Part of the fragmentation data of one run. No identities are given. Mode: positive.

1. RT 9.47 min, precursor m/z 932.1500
117.0898 21
158.9621 20
589.4332 35
627.4954 22
698.4750 21
763.8203 21
765.2062 25
878.5923 24
880.2721 21
880.6220 30
901.5995 90
902.1043 94
902.5809 49
903.1024 25
903.6236 19
927.6629 19
928.6328 38
929.1854 31
929.6851 75
930.1611 22
930.6340 192
932.1475 999

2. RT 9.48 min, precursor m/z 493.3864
90.9774 58
124.0091 19
147.1060 27
158.9626 47
184.8882 31
185.8857 20
226.9617 27
234.1924 22
252.1370 23
269.1378 50
280.2597 19
326.8781 27
330.0979 24
344.6713 30
380.8062 19
381.2609 129
382.2584 59
383.2731 19
412.9971 19
490.3645 18
491.3609 19
493.3901 999

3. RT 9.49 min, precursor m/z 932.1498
117.0914 20
158.9621 23
226.9479 63
233.1717 16
255.1556 20
625.3965 17
767.5606 18
781.4012 22
880.2750 20
880.6467 34
901.5980 120
902.0961 72
902.5967 37
927.6237 38
928.4813 19
928.6072 37
928.6553 24
929.1663 52
929.6662 76
930.1788 36
930.6312 189
932.1498 999

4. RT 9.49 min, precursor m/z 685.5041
90.9762 50
207.7844 35
345.1277 43
387.2566 46
399.2340 49
401.2294 954
401.9175 36
402.2349 318
403.2393 108
410.9728 43
546.4874 85
569.4011 46
589.4159 49
629.1000 84
629.4375 47
665.9468 55
666.2136 41
681.7817 64
682.4575 97
683.4807 115
683.5439 134
685.5004 999

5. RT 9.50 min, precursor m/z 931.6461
226.9498 43
409.2812 15
587.5464 17
796.4702 17
880.6293 24
901.6028 105
902.1033 100
902.6125 54
903.1189 18
903.6234 20
908.1158 16
921.7247 16
927.6060 27
927.6703 23
927.7152 24
928.6117 20
928.6548 42
929.1754 54
929.6227 42
929.6646 64
929.7435 20
931.6470 999

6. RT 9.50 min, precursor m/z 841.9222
87.0443 20
158.9646 22
175.1372 35
226.9494 63
362.9229 18
365.1382 29
438.2973 18
525.3477 22
545.3730 18
554.3683 31
641.4322 19
662.6127 31
680.6207 20
783.5363 29
783.8739 33
834.2798 17
839.5348 19
839.6018 40
839.9519 43
840.1655 17
840.2668 97
841.9193 999

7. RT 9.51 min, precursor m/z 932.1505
175.1333 15
226.9516 55
271.1546 15
320.8661 15
645.4050 18
725.5307 14
764.8646 14
847.2859 14
880.2781 19
880.6111 31
881.9538 16
901.6043 110
902.1006 120
902.6074 75
903.1238 17
928.6192 35
928.6554 43
929.1677 50
929.6757 100
930.5234 14
930.6422 104
932.1481 999

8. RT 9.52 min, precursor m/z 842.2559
117.0899 38
200.9515 21
226.9487 59
252.8833 24
447.2977 25
467.3194 39
468.4007 25
496.3233 27
525.8376 22
612.3804 23
662.6081 22
663.6205 26
680.6071 48
783.5542 22
795.5391 26
836.6895 26
838.6107 37
839.5813 34
839.9199 57
840.2732 95
840.6019 80
842.2552 999

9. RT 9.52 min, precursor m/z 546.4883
116.0127 88
158.9619 298
161.0910 98
175.0349 95
178.0746 102
226.9490 85
231.0986 95
235.1327 132
243.9378 122
298.3429 108
299.3530 108
307.2209 122
324.3039 98
376.9345 85
409.0261 95
515.2922 119
525.5176 156
543.4059 159
543.5051 112
544.3453 88
544.4095 430
546.4819 999

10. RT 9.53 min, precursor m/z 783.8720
87.0432 45
226.9531 58
429.2732 52
501.2745 45
679.4532 34
698.4854 33
725.5531 32
764.1941 244
764.5263 190
764.8702 166
764.9871 48
765.2285 40
779.8607 39
780.5809 57
781.2104 72
781.5558 70
781.6086 73
781.7634 32
781.8809 73
782.2017 64
782.3710 33
783.8730 999

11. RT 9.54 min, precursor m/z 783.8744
87.0446 34
316.7057 33
337.1057 31
345.2042 34
389.2452 50
503.3173 37
525.8433 32
679.4471 35
764.1978 161
764.5253 162
764.8472 74
765.1802 39
765.5546 38
779.9136 41
780.5316 49
780.5847 55
781.2229 50
781.5148 70
781.6067 133
781.8898 43
782.2198 119
783.8745 999

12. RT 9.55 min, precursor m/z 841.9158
99.0832 16
158.9627 20
226.9490 23
305.8680 15
389.2605 17
442.3249 14
496.3311 19
554.3524 15
561.3425 14
563.3754 14
681.6222 15
783.5546 19
783.8776 28
784.1954 15
807.2913 14
821.0654 16
821.5663 15
838.6464 22
839.6163 26
839.9363 39
840.2619 58
841.9180 999

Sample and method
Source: Homo sapiens
Acquired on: maXis
Preparation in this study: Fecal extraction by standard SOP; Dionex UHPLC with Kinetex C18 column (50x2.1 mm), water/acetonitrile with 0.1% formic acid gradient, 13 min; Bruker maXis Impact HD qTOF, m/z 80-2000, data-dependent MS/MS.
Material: feces
Study: Danone fermentation study
Keywords: fecal, fermentation, fermented foods
